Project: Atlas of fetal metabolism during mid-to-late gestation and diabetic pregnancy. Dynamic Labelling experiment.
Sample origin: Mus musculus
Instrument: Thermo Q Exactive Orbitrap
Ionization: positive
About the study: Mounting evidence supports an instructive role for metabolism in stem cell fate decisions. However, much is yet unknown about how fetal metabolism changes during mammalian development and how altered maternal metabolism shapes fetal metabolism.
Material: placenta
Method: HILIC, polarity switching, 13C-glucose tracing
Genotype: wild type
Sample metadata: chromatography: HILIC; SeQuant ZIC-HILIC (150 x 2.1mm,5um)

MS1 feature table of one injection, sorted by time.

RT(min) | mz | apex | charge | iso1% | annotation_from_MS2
1.78 | 808.5825 | 2.2e5 | 1 | 41 |
1.78 | 559.5191 | 2.0e5 | - | - |
1.78 | 118.0652 | 2.0e5 | - | - |
1.78 | 732.5519 | 1.9e5 | 1 | 41 |
1.78 | 149.1323 | 1.8e5 | - | - |
1.78 | 121.1012 | 1.6e5 | - | - |
1.78 | 240.2318 | 1.6e5 | - | - |
1.78 | 95.0859 | 1.5e5 | - | - | C7H11+
1.78 | 165.1636 | 1.4e5 | - | - |
1.78 | 128.1070 | 1.4e5 | - | - |
1.78 | 196.1694 | 1.3e5 | - | - |
1.78 | 210.1849 | 1.2e5 | - | - |
1.83 | 288.2526 | 2.3e6 | - | - |
1.83 | 703.5732 | 1.4e6 | 1 | 42 |
1.83 | 228.2318 | 1.2e6 | - | - |
1.83 | 200.2007 | 7.6e5 | - | - |
1.83 | 296.2576 | 5.0e5 | 1 | 22 |
1.83 | 283.1171 | 4.8e5 | - | - |
1.83 | 701.5574 | 3.9e5 | 1 | 42 |
1.83 | 760.5829 | 3.7e5 | 1 | 45 |
1.83 | 786.5990 | 2.6e5 | 1 | 46 |
1.83 | 734.5674 | 2.4e5 | 1 | 39 |
1.83 | 401.1587 | 1.8e5 | - | - |
1.83 | 292.2262 | 1.5e5 | - | - |
1.83 | 119.0493 | 1.3e5 | - | - |
1.89 | 524.3702 | 1.1e7 | 1 | 28 | LPC 18:0, C26H54NO7P [M+H]+
1.89 | 544.3387 | 2.7e6 | - | - |
1.89 | 522.3549 | 2.6e6 | - | - |
1.89 | 400.3415 | 1.1e6 | - | - |
1.89 | 163.1327 | 9.7e5 | - | - |
1.89 | 426.3570 | 5.0e5 | - | - |
1.89 | 546.3526 | 4.7e5 | - | - |
1.89 | 79.0217 | 3.5e5 | - | - |
1.89 | 294.2420 | 3.0e5 | - | - |
1.89 | 482.3234 | 2.0e5 | - | - |
1.89 | 107.0705 | 2.0e5 | - | - |
1.89 | 184.0732 | 1.4e5 | - | - |
1.89 | 123.0805 | 1.3e5 | - | - |
1.89 | 276.2317 | 1.2e5 | - | - |
1.89 | 89.0601 | 1.1e5 | - | - |
1.94 | 496.3389 | 2.4e7 | 1 | 26 | LPC 16:0, C24H50NO7P [M+H]+
1.94 | 520.3391 | 2.4e6 | 1 | 30 | LPC 18:2, C26H50NO7P [M+H]+
1.94 | 172.1330 | 8.1e5 | 1 | 9 |
1.94 | 518.3210 | 8.0e5 | - | - |
1.94 | 370.2946 | 7.4e5 | - | - |
1.94 | 347.2210 | 6.2e5 | 1 | 23 |
1.94 | 226.1798 | 5.2e5 | - | - |
1.94 | 109.1014 | 3.9e5 | - | - |
1.94 | 245.1856 | 3.6e5 | - | - |
1.94 | 155.1065 | 3.5e5 | - | - |
1.94 | 212.1642 | 2.9e5 | - | - |
1.94 | 173.1170 | 1.8e5 | - | - |
1.94 | 123.1168 | 1.4e5 | - | - |
1.99 | 315.1332 | 2.4e5 | - | - |
1.99 | 239.1385 | 2.3e5 | 1 | 15 |
1.99 | 135.1015 | 1.3e5 | - | - |
2.04 | 201.1595 | 2.0e6 | - | - |
2.04 | 184.1330 | 1.4e6 | - | - |
2.04 | 170.1174 | 6.1e5 | - | - |
2.04 | 203.1389 | 5.9e5 | - | - |
2.04 | 192.1593 | 3.7e5 | - | - |
2.04 | 156.1382 | 2.7e5 | - | - |
2.04 | 217.1542 | 2.1e5 | - | - |
2.04 | 120.0809 | 1.7e5 | - | - |
2.04 | 229.1542 | 1.5e5 | - | - |
2.04 | 302.1955 | 1.5e5 | - | - |
2.04 | 239.1483 | 1.3e5 | - | - |
2.04 | 139.1116 | 1.2e5 | - | - |
2.04 | 186.1123 | 1.2e5 | - | - |
2.04 | 188.1280 | 1.2e5 | - | - |
2.04 | 86.0969 | 1.1e5 | - | - |
2.04 | 150.0582 | 1.1e5 | - | - |
2.04 | 172.0966 | 1.1e5 | - | - |
2.04 | 158.1174 | 1.1e5 | - | - |
2.04 | 204.1228 | 1.0e5 | - | - | C9H18NO4+
2.10 | 212.0947 | 1.1e7 | 1 | 8 | C7H18NO4S+
2.10 | 171.1126 | 1.0e6 | - | - | C8H15N2O2+
2.10 | 234.0766 | 9.8e5 | 1 | 6 |
2.10 | 114.0915 | 5.6e5 | 1 | 7 |
2.10 | 104.0709 | 2.9e5 | - | - |
2.10 | 250.0504 | 1.9e5 | - | - |
2.10 | 194.0844 | 1.7e5 | - | - |
2.10 | 233.1491 | 1.5e5 | - | - |
2.10 | 258.1694 | 1.5e5 | 1 | 13 |
2.10 | 193.0945 | 1.4e5 | - | - |
2.16 | 227.1749 | 1.3e5 | - | - |
2.16 | 174.0217 | 1.1e5 | - | - |
2.26 | 181.0257 | 3.4e5 | - | - |
2.37 | 298.0961 | 6.1e5 | 1 | 10 | 5'-methylthioadenosine, C11H15N5O3S [M+H]+
2.64 | 123.0553 | 1.5e7 | 1 | 7 |
2.64 | 124.0523 | 1.2e5 | 1 | 7 |
2.64 | 154.0496 | 1.1e5 | 1 | 9 |
2.75 | 153.0656 | 8.5e5 | 1 | 7 | C7H8N2O2 [M+H]+
2.86 | 142.0861 | 1.4e5 | - | - | C7H12NO2+
2.97 | 246.1694 | 7.9e5 | 1 | 13 |
2.97 | 202.1798 | 2.5e5 | 1 | 14 |
2.97 | 233.1492 | 1.2e5 | - | - |
3.02 | 242.0993 | 2.5e5 | 1 | 9 |
3.02 | 168.0653 | 1.1e5 | 1 | 10 |
3.07 | 240.1013 | 1.1e5 | 1 | 18 |
